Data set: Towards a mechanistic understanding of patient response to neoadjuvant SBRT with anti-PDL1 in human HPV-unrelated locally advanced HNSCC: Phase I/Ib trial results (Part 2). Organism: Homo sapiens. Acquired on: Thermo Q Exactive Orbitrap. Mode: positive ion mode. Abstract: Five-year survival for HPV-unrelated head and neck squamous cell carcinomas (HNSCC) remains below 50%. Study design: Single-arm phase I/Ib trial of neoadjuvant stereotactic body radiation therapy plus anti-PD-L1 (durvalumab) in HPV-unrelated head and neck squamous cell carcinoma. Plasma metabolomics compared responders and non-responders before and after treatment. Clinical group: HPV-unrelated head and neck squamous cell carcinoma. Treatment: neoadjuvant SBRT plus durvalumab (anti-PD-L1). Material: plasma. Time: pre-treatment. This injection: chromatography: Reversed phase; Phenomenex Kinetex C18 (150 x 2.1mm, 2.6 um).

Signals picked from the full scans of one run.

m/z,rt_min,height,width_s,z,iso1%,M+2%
311.232,1.85,1.2e5,2,-,-,-
406.064,1.85,1.1e5,1,-,-,-
224.011,1.85,1.1e5,6,-,-,-
135.117,1.85,1.0e5,3,-,-,-
165.983,1.85,9.9e4,5,-,-,-
190.979,1.85,8.8e4,4,-,-,-
178.949,1.85,8.6e4,5,-,-,-
460.353,1.85,8.0e4,2,-,-,-
546.354,1.85,7.8e4,7,-,-,-
182.018,1.85,7.8e4,6,-,-,-
237.020,1.85,7.8e4,5,-,-,-
116.070,1.85,7.4e4,6,-,-,-
95.085,1.85,7.3e4,5,-,-,-
171.959,1.85,7.0e4,5,-,-,-
119.014,1.85,6.8e4,5,-,-,-
267.042,1.85,5.2e4,2,-,-,-
97.514,1.85,5.2e4,3,-,-,-
125.096,1.85,5.0e4,4,-,-,-
247.166,1.85,4.7e4,8,-,-,-
241.179,1.85,4.7e4,3,-,-,-
382.271,1.85,4.5e4,5,-,-,-
159.987,1.85,3.8e4,5,-,-,-
92.037,1.85,2.9e4,4,-,-,-
207.017,1.86,2.7e5,7,-,-,-
132.035,1.86,2.0e5,8,-,-,-
542.379,1.86,1.1e5,1,-,-,-
166.991,1.86,9.1e4,5,-,-,-
229.143,1.86,7.8e4,3,-,-,-
313.248,1.86,2.1e5,1,-,-,-
380.255,1.86,1.9e5,4,-,-,-
208.015,1.86,1.8e5,8,-,-,-
109.022,1.86,1.7e5,8,-,-,-
334.185,1.86,1.6e5,2,-,-,-
166.086,1.86,1.4e5,2,-,-,-
133.530,1.86,1.3e5,5,-,-,-
482.323,1.86,1.3e5,4,1,31,-
128.107,1.86,1.0e5,3,-,-,-
113.071,1.86,1.0e5,5,-,-,-
228.159,1.86,8.9e4,1,-,-,-
86.096,1.86,8.7e4,5,-,-,-
188.978,1.86,8.1e4,6,-,-,-
122.096,1.86,7.8e4,6,-,-,-
521.342,1.86,7.6e4,5,-,-,-
122.547,1.86,7.6e4,4,-,-,-
89.008,1.86,7.3e4,4,-,-,-
167.107,1.86,6.6e4,7,-,-,-
280.162,1.86,6.4e4,5,-,-,-
185.165,1.86,5.5e4,2,-,-,-
299.148,1.86,4.8e4,2,-,-,-
69.994,1.86,4.7e4,3,-,-,-
187.133,1.86,4.7e4,4,-,-,-
110.518,1.86,4.6e4,5,-,-,-
327.992,1.86,4.6e4,3,-,-,-
81.045,1.87,2.4e5,10,-,-,-
91.504,1.87,2.1e5,12,-,-,-
69.045,1.87,1.3e5,6,-,-,-
525.374,1.87,1.2e5,7,-,-,-
209.013,1.87,1.0e5,8,-,-,-
145.122,1.87,1.0e5,3,-,-,-
127.112,1.87,1.0e5,4,-,-,-
116.524,1.87,9.6e4,6,-,-,-
102.066,1.87,9.2e4,9,-,-,-
119.090,1.87,8.3e4,4,-,-,-
136.062,1.87,8.1e4,5,-,-,-
401.264,1.87,7.7e4,3,2,58,-
85.067,1.87,7.6e4,3,-,-,-
219.138,1.87,7.0e4,2,-,-,-
194.154,1.87,6.2e4,7,-,-,-
195.138,1.87,6.0e4,5,-,-,-
132.055,1.87,6.0e4,10,-,-,-
408.247,1.87,5.7e4,3,-,-,-
529.348,1.87,5.6e4,1,-,-,-
210.221,1.87,5.5e4,2,-,-,-
777.694,1.87,5.2e4,1,-,-,-
118.028,1.87,4.9e4,5,-,-,-
118.527,1.87,4.4e4,4,-,-,-
124.999,1.87,3.6e4,3,-,-,-
212.164,1.87,2.8e5,2,-,-,-
294.242,1.87,2.0e5,2,-,-,-
375.321,1.87,1.7e5,1,-,-,-
223.169,1.87,1.0e5,2,-,-,-
352.246,1.87,9.9e4,2,-,-,-
400.763,1.87,7.7e4,7,-,-,-
276.199,1.87,6.8e4,1,-,-,-
108.067,1.87,6.3e4,6,-,-,-
103.086,1.87,6.3e4,3,-,-,-
354.285,1.87,3.0e4,6,-,-,-
300.199,1.88,1.2e5,2,-,-,-
416.072,1.88,9.2e4,2,-,-,-
340.248,1.88,2.1e5,2,-,-,-
340.211,1.88,1.6e5,2,-,-,-
176.070,1.88,1.2e5,2,-,-,-
319.159,1.88,9.5e4,2,2,45,-
525.800,1.88,7.7e4,3,-,-,-
295.648,1.88,7.0e4,2,-,-,-
226.216,1.88,5.3e4,3,-,-,-
391.284,1.88,4.6e4,7,-,-,-
235.169,1.88,3.0e4,3,-,-,-
296.146,1.89,3.3e5,4,2,31,-
325.248,1.89,2.3e5,1,-,-,-
318.161,1.89,2.1e5,4,-,-,-
330.263,1.89,1.5e5,2,1,28,-
210.185,1.89,1.3e5,1,-,-,-
588.235,1.89,9.3e4,4,-,-,-
456.331,1.89,8.7e4,1,-,-,-
71.072,1.89,4.7e4,4,-,-,-
500.349,1.89,4.6e4,3,-,-,-
235.144,1.89,4.6e4,2,-,-,-
309.227,1.89,4.2e4,1,-,-,-
230.175,1.89,4.1e4,1,-,-,-
628.416,1.89,2.8e4,3,-,-,-
306.151,1.89,1.3e5,2,2,45,-
591.233,1.89,5.5e4,3,-,-,-
239.127,1.89,5.3e4,2,-,-,-
164.136,1.89,5.2e4,7,-,-,-
299.269,1.89,5.1e4,1,-,-,-
841.341,1.89,4.6e4,4,-,-,-
180.159,1.89,4.2e4,4,-,-,-
121.023,1.89,4.2e4,2,-,-,-
706.335,1.89,3.8e4,3,-,-,-
185.114,1.90,1.1e5,7,-,-,-
534.295,1.90,3.0e4,3,-,-,-
524.298,1.91,2.5e5,3,2,83,-
318.657,1.91,2.3e5,3,-,-,-
228.195,1.91,1.2e5,2,-,-,-
386.289,1.91,1.2e5,2,-,-,-
643.378,1.91,9.9e4,2,-,-,-
702.561,1.91,9.0e4,4,-,-,-
125.000,1.91,8.9e4,4,-,-,-
626.353,1.91,8.3e4,2,-,-,-
271.274,1.91,8.2e4,1,-,-,-
814.686,1.91,6.1e4,4,-,-,-
104.105,1.91,5.8e4,5,-,-,-
366.263,1.91,5.7e4,3,-,-,-
299.142,1.91,5.2e4,2,-,-,-
242.175,1.91,4.3e4,1,-,-,-
272.684,1.91,4.2e4,3,-,-,-
207.174,1.91,3.3e4,3,-,-,-
179.143,1.91,2.8e4,3,-,-,-
524.371,1.91,4.1e5,6,-,-,-
290.268,1.91,3.9e5,1,-,-,-
184.073,1.91,3.6e5,4,-,-,-
82.065,1.91,2.7e5,3,-,-,-
74.096,1.91,2.5e5,3,-,-,-
140.011,1.91,1.9e5,2,-,-,-
478.329,1.91,1.8e5,1,-,-,-
95.060,1.91,1.5e5,9,-,-,-
105.042,1.91,1.4e5,3,-,-,-
458.347,1.91,1.4e5,1,-,-,-
186.131,1.91,1.4e5,6,-,-,-
160.996,1.91,1.2e5,6,-,-,-
599.263,1.91,1.2e5,3,1,34,-
285.289,1.91,1.2e5,1,-,-,-
590.233,1.91,1.1e5,2,-,-,-
589.234,1.91,1.1e5,4,-,-,-
806.568,1.91,1.1e5,6,-,-,-
263.029,1.91,9.1e4,1,-,-,-
480.212,1.91,8.1e4,1,-,-,-
598.264,1.91,7.8e4,4,-,-,-
104.107,1.91,7.4e4,3,-,-,-
211.169,1.91,6.5e4,1,-,-,-
129.958,1.91,6.4e4,3,-,-,-
812.671,1.91,6.4e4,6,-,-,-
675.543,1.91,6.1e4,6,-,-,-
149.060,1.91,5.8e4,2,-,-,-
207.159,1.91,5.8e4,3,-,-,-
772.466,1.91,5.7e4,2,-,-,-
196.024,1.91,5.0e4,3,-,-,-
184.068,1.91,4.6e4,8,-,-,-
656.417,1.91,4.6e4,5,-,-,-
502.348,1.91,4.2e4,2,-,-,-
686.568,1.91,3.9e4,2,-,-,-
213.185,1.91,3.9e4,2,-,-,-
115.073,1.91,3.9e4,2,-,-,-
237.873,1.91,3.5e4,3,-,-,-
181.122,1.91,2.7e4,3,-,-,-
183.078,1.92,3.4e5,2,-,-,-
98.984,1.92,1.6e5,2,-,-,-
272.258,1.92,1.1e5,1,-,-,-
104.959,1.92,9.8e4,6,-,-,-
730.592,1.92,6.0e4,8,-,-,-
733.556,1.92,4.2e4,9,-,-,-
213.141,1.92,3.9e4,6,-,-,-
788.670,1.92,3.1e4,6,-,-,-
117.066,1.92,2.6e4,2,-,-,-
190.086,1.92,2.2e5,2,-,-,-
705.581,1.92,1.6e5,7,1,21,-
734.568,1.92,1.1e5,6,1,43,-
315.133,1.92,6.6e4,2,-,-,-
288.253,1.92,4.1e4,1,-,-,-
123.117,1.92,3.5e4,4,-,-,-
356.279,1.93,3.6e5,1,1,22,-
813.682,1.93,9.7e4,6,-,-,-
200.164,1.93,9.5e4,2,-,-,-
732.608,1.93,8.7e4,9,1,37,-
130.065,1.93,7.5e4,2,-,-,-
834.599,1.93,4.4e4,9,-,-,-
131.956,1.93,3.6e4,5,-,-,-
129.127,1.93,3.1e4,3,-,-,-
836.613,1.93,2.7e4,2,-,-,-
